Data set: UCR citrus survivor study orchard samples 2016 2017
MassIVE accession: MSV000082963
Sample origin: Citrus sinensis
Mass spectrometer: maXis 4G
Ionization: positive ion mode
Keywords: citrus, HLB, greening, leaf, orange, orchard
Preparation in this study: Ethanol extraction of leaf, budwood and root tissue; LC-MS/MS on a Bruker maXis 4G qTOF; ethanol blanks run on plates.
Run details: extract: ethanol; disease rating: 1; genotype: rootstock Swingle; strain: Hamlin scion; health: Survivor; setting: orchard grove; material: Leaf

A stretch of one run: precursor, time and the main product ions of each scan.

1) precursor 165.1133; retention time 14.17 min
peak_mz	rel_int
84.042	12.4
96.920	21.3
107.050	15.3
119.974	13.9
123.067	5.4
124.088	78.7
125.084	27.2
125.110	9.9
147.089	13.9
147.841	9.4
148.084	40.1
165.111	100.0

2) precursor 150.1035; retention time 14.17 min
peak_mz	rel_int
80.948	28.0
88.061	13.1
96.060	14.9
110.072	8.6
111.091	7.1
150.105	100.0

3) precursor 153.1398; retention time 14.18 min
peak_mz	rel_int
110.073	6.1
111.092	5.2
112.042	5.6
124.083	9.5
134.074	5.9
135.091	4.7
136.096	3.8
153.141	100.0

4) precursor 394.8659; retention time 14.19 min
peak_mz	rel_int
90.977	100.0
108.989	7.1
134.975	10.7
140.902	7.1
158.965	43.8
164.932	12.1
190.889	15.3
209.921	7.5
226.909	10.3
226.957	56.2
227.948	10.0
235.904	7.5
240.934	7.8
252.144	9.6
269.938	12.8
377.337	8.2
393.213	10.7
393.305	17.4

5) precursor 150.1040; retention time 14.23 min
peak_mz	rel_int
80.946	17.7
121.076	6.8
124.086	7.4
132.081	5.8
133.076	26.4
150.104	100.0

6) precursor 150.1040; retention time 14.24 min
peak_mz	rel_int
80.949	4.0
82.945	4.6
83.059	4.6
84.057	2.7
108.057	9.1
109.076	6.5
111.092	3.8
116.974	5.5
124.089	3.8
136.098	6.1
150.103	100.0

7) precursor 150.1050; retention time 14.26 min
peak_mz	rel_int
80.946	11.7
82.931	6.8
82.945	25.0
108.892	5.8
109.074	7.1
130.059	4.2
150.104	100.0

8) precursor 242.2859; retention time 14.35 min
peak_mz	rel_int
75.101	7.8
107.968	9.5
116.952	8.8
132.989	11.0
143.964	6.0
148.999	7.8
158.963	7.8
170.064	9.9
172.972	13.1
173.054	7.1
174.919	7.8
183.156	8.8
184.061	7.8
184.987	6.0
187.070	7.1
194.998	9.5
227.105	7.1
242.287	100.0

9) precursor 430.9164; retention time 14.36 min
peak_mz	rel_int
90.977	38.3
118.969	10.6
135.966	9.7
149.096	12.0
158.963	52.5
165.090	10.6
176.990	9.7
179.041	11.1
190.910	12.0
205.132	17.5
226.904	8.8
226.953	100.0
242.171	10.1
276.206	11.5
294.930	17.1
428.742	16.1
429.127	15.7
429.338	10.6

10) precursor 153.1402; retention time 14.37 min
peak_mz	rel_int
95.059	13.1
110.072	18.2
111.069	12.0
111.097	15.4
124.072	11.6
135.094	8.1
136.011	10.8
136.042	11.2
138.114	7.3
153.139	100.0

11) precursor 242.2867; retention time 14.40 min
peak_mz	rel_int
80.946	10.4
85.065	6.3
90.980	6.1
107.967	7.5
133.979	7.7
170.086	4.8
173.075	4.4
175.949	3.8
187.085	4.6
204.016	6.9
228.850	4.6
242.285	100.0

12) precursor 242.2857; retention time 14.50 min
peak_mz	rel_int
85.099	8.0
90.976	10.5
148.086	8.4
158.970	7.0
161.112	11.2
185.036	6.3
186.111	9.8
200.998	11.9
201.092	10.8
202.106	8.4
204.141	10.1
212.926	5.6
240.763	5.2
242.287	100.0

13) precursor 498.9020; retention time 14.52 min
peak_mz	rel_int
80.948	18.1
90.978	41.7
123.057	7.1
158.969	33.2
160.038	6.4
216.920	8.9
226.955	100.0
252.876	11.5
286.833	6.8
294.937	16.9
297.153	6.4
301.900	6.4
305.006	6.4
327.894	7.3
362.925	22.1
380.043	6.8
430.911	12.2
480.957	7.8

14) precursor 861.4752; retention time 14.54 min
peak_mz	rel_int
90.980	2.3
164.101	2.3
216.925	4.5
226.953	4.6
270.985	4.3
284.839	2.6
302.222	2.4
329.030	8.2
558.848	3.9
583.249	12.3
588.769	2.2
605.238	13.3
606.240	5.1
644.239	2.0
693.886	3.6
701.476	2.1
850.722	2.6
861.480	100.0

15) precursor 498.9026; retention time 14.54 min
peak_mz	rel_int
80.948	13.1
90.976	84.9
158.965	43.6
163.035	8.0
165.873	8.3
165.931	8.5
184.885	11.7
226.954	100.0
262.863	8.0
284.808	7.7
294.946	7.7
320.870	6.6
343.869	7.4
362.935	21.4
428.982	8.3
430.903	9.4
452.727	7.1
456.841	15.1

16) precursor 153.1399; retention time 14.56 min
peak_mz	rel_int
84.057	3.4
97.081	4.0
109.062	3.4
110.072	6.5
111.066	3.9
112.088	5.7
123.084	4.7
124.087	4.4
134.064	4.0
136.089	3.2
153.141	100.0

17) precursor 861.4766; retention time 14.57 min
peak_mz	rel_int
201.992	1.5
226.953	5.8
270.989	3.9
271.993	3.2
320.860	1.7
323.197	3.6
324.197	1.7
329.029	7.8
330.040	2.1
481.321	1.6
583.253	8.6
584.256	2.6
605.238	16.4
606.248	4.1
607.260	1.6
609.263	2.0
729.007	1.6
861.479	100.0

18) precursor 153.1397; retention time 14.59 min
peak_mz	rel_int
110.059	1.9
111.020	3.1
111.067	5.4
111.091	2.2
112.068	2.1
124.090	3.7
135.095	2.5
136.076	2.6
153.140	100.0

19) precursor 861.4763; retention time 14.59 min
peak_mz	rel_int
90.978	2.3
158.966	4.3
216.923	2.3
226.948	2.5
270.968	1.4
282.996	1.4
286.984	1.6
298.924	1.8
301.210	4.6
329.030	9.8
583.255	15.3
584.262	5.0
605.238	10.8
606.225	2.5
607.235	3.0
624.202	1.4
637.488	1.7
861.477	100.0

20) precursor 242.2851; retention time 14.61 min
peak_mz	rel_int
85.102	5.0
125.131	3.1
157.090	2.7
162.102	3.1
174.941	2.7
184.884	2.8
200.120	2.5
202.132	4.6
216.150	3.0
226.126	3.1
233.852	5.2
233.943	4.4
242.287	100.0

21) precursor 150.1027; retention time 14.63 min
peak_mz	rel_int
110.083	12.3
128.020	8.6
132.078	14.9
133.077	15.6
135.086	15.6
150.106	100.0

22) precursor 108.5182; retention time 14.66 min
peak_mz	rel_int
87.004	26.2
88.006	9.2
96.012	24.6
97.011	23.3
98.013	100.0
105.005	4.2
106.016	24.0

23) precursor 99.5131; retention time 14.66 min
peak_mz	rel_int
79.000	6.6
87.001	6.1
88.005	28.8
89.001	5.1
92.947	5.7
96.013	4.7
97.010	100.0
98.008	18.6

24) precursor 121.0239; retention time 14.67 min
peak_mz	rel_int
78.932	55.3
79.020	100.0
88.007	27.7
91.964	24.5
92.947	24.5
96.994	27.7
97.011	33.0
100.017	38.3
104.952	25.5
107.013	36.2
109.018	51.1
109.038	33.0
112.967	72.4
113.965	21.3
114.953	35.1
116.973	54.3
118.019	39.4
118.967	78.7

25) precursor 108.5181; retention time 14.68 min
peak_mz	rel_int
77.999	7.9
85.007	4.4
86.008	15.0
87.004	95.3
88.004	17.1
88.972	5.9
91.009	4.0
91.952	4.0
95.011	5.3
96.010	65.2
97.010	31.3
98.014	100.0
99.014	5.3
103.903	4.8
104.017	4.3
105.014	22.7
106.016	22.6

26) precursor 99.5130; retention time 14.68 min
peak_mz	rel_int
74.938	6.5
87.003	8.7
88.006	41.9
89.003	5.2
96.009	19.8
97.010	100.0
98.007	22.8

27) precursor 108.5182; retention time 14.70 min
peak_mz	rel_int
74.938	4.6
77.002	4.1
77.997	12.8
86.008	23.9
87.005	100.0
88.005	4.2
95.013	17.5
95.030	7.8
96.009	68.1
97.012	14.8
98.013	38.0
103.069	4.8
104.032	10.7
105.016	23.9
106.007	4.8

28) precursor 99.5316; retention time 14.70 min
peak_mz	rel_int
87.005	35.8
88.005	29.7
88.023	12.3
89.004	5.6
96.008	11.3
97.010	100.0
98.008	17.7

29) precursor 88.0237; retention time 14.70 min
peak_mz	rel_int
74.941	14.7
86.007	100.0

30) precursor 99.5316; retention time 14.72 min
peak_mz	rel_int
79.019	10.4
86.088	4.3
87.005	96.5
88.004	33.3
88.023	23.8
89.005	5.4
90.948	7.2
96.010	97.5
96.945	5.7
97.010	100.0
97.029	26.9
98.007	11.9

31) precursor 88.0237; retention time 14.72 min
peak_mz	rel_int
86.008	100.0
88.023	15.0

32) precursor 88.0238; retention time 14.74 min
peak_mz	rel_int
78.000	49.4
86.007	100.0

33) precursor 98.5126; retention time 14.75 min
peak_mz	rel_int
86.007	4.4
87.004	76.7
90.948	4.4
96.010	100.0
97.011	5.8

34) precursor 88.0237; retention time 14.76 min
peak_mz	rel_int
76.935	5.9
78.000	42.5
83.034	9.5
86.007	100.0
86.060	5.2

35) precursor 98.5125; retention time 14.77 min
peak_mz	rel_int
86.007	5.1
87.005	86.1
90.948	4.1
96.010	100.0
97.011	6.2

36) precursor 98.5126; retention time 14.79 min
peak_mz	rel_int
77.998	4.2
86.008	5.1
87.005	91.1
90.949	11.0
96.010	100.0
97.011	4.4

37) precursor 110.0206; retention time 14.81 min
peak_mz	rel_int
77.999	5.1
87.005	100.0
96.010	82.2
97.010	6.5
98.016	8.0
99.014	32.1
105.016	12.4
110.021	5.8

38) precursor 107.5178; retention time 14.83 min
peak_mz	rel_int
86.006	100.0
87.005	10.7
90.948	11.9
95.010	52.8
97.007	11.9
97.930	4.4
97.956	7.1
99.005	12.7
99.947	9.5
104.017	13.9
104.035	22.2
105.017	8.3

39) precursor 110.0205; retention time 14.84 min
peak_mz	rel_int
77.998	9.0
86.008	4.8
87.004	100.0
88.007	4.5
95.013	6.2
96.010	87.2
98.015	9.3
99.013	32.9
105.015	6.6
106.017	5.3
108.019	5.2
110.021	8.3

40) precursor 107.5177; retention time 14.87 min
peak_mz	rel_int
77.000	17.2
86.006	63.6
89.989	15.2
95.012	100.0
97.012	15.2
97.953	25.2
104.020	15.9

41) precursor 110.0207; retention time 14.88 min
peak_mz	rel_int
77.999	7.9
86.008	4.4
87.005	100.0
95.012	4.9
96.010	89.5
98.015	6.2
99.014	31.8
105.015	13.8
108.019	4.6
110.021	7.9

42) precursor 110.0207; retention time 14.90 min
peak_mz	rel_int
78.000	4.4
86.007	6.0
87.004	100.0
96.010	79.3
98.014	5.3
99.013	30.7
105.016	9.0
110.021	10.0

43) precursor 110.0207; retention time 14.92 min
peak_mz	rel_int
77.999	5.9
86.006	6.2
87.005	100.0
96.010	78.9
98.013	4.3
99.014	31.5
105.015	8.9
108.019	5.3
110.021	7.4

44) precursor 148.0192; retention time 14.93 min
peak_mz	rel_int
98.011	6.9
101.019	7.6
102.013	8.0
112.970	11.1
113.961	6.9
116.939	12.8
123.035	11.8
123.964	97.6
124.018	8.0
126.976	9.7
128.960	12.5
130.009	26.7
130.968	10.4
130.996	8.7
131.975	18.4
137.043	13.2
138.027	8.7
148.020	100.0

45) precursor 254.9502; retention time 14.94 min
peak_mz	rel_int
84.958	10.4
102.023	10.4
169.931	43.2
170.934	12.0
179.932	10.8
195.916	21.2
203.938	24.8
213.921	42.8
219.870	11.6
227.919	13.6
231.936	100.0
232.934	17.2
233.033	11.6
234.949	11.6
236.940	36.8
239.947	23.2
243.003	13.2
249.910	14.8

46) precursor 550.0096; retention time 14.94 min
peak_mz	rel_int
115.960	14.2
133.972	9.8
151.983	5.7
525.996	5.1
526.503	4.5
526.994	100.0
527.495	31.1
527.989	5.1
536.997	4.2
538.503	11.5

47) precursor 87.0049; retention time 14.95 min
peak_mz	rel_int
77.998	17.9
84.959	12.1
87.005	100.0

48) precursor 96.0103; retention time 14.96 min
peak_mz	rel_int
85.005	5.2
87.005	100.0
90.946	7.6
96.010	86.7

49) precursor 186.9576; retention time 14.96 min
peak_mz	rel_int
74.953	12.2
90.949	11.0
105.934	15.6
114.971	10.0
116.975	6.8
117.976	13.7
118.945	15.6
119.955	14.6
120.968	8.5
128.951	21.2
129.951	7.6
135.950	9.5
136.952	16.6
146.962	7.1
153.960	24.6
160.971	9.8
163.941	37.5
181.952	100.0

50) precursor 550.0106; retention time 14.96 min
peak_mz	rel_int
115.958	20.3
133.968	34.6
200.971	13.1
299.927	12.2
407.276	15.6
462.439	12.7
470.282	16.5
477.788	11.8
515.783	20.7
524.794	18.6
525.996	11.8
526.996	100.0
527.493	13.1
528.009	23.2
538.504	99.6
539.004	19.0
539.510	43.0
539.784	17.7

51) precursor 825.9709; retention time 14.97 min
peak_mz	rel_int
247.895	1.9
263.902	6.5
265.901	5.1
318.933	2.7
337.902	2.6
357.908	3.9
358.899	1.8
467.915	2.3
469.922	4.9
581.925	6.7
582.926	2.8
583.949	2.5
689.999	2.2
693.945	4.8
695.928	2.1
697.963	2.2
822.032	2.6
825.964	100.0

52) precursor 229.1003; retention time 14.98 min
peak_mz	rel_int
90.946	9.7
118.941	8.3
128.054	5.3
136.952	5.1
145.928	8.5
146.959	13.1
159.973	6.7
163.942	58.5
163.967	9.4
171.047	7.4
174.995	5.1
175.038	6.7
181.954	100.0
182.963	6.2
185.061	14.0
186.959	42.7
204.966	47.2
214.062	6.2

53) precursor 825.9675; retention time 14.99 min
peak_mz	rel_int
261.911	4.3
263.906	9.9
335.906	5.0
337.897	3.7
355.915	2.8
357.908	4.5
359.895	3.1
449.919	4.5
467.931	3.6
469.926	6.5
471.921	2.6
581.936	14.7
583.933	8.0
693.950	8.2
695.943	4.8
711.970	4.0
822.027	4.0
825.965	100.0

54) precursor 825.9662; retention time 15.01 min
peak_mz	rel_int
175.992	4.6
247.935	3.1
263.904	7.2
265.906	5.6
320.918	2.9
337.902	8.1
344.938	2.9
357.906	3.7
447.917	2.8
449.906	4.4
469.914	3.5
579.943	3.8
581.933	14.6
582.919	2.8
583.929	3.7
693.944	12.2
822.020	3.2
825.968	100.0

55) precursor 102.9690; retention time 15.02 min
peak_mz	rel_int
79.018	82.3
84.962	38.0
88.024	100.0
88.086	45.6
90.020	39.2
94.013	32.9
95.049	39.2
97.028	69.6
100.006	30.4
100.034	91.2
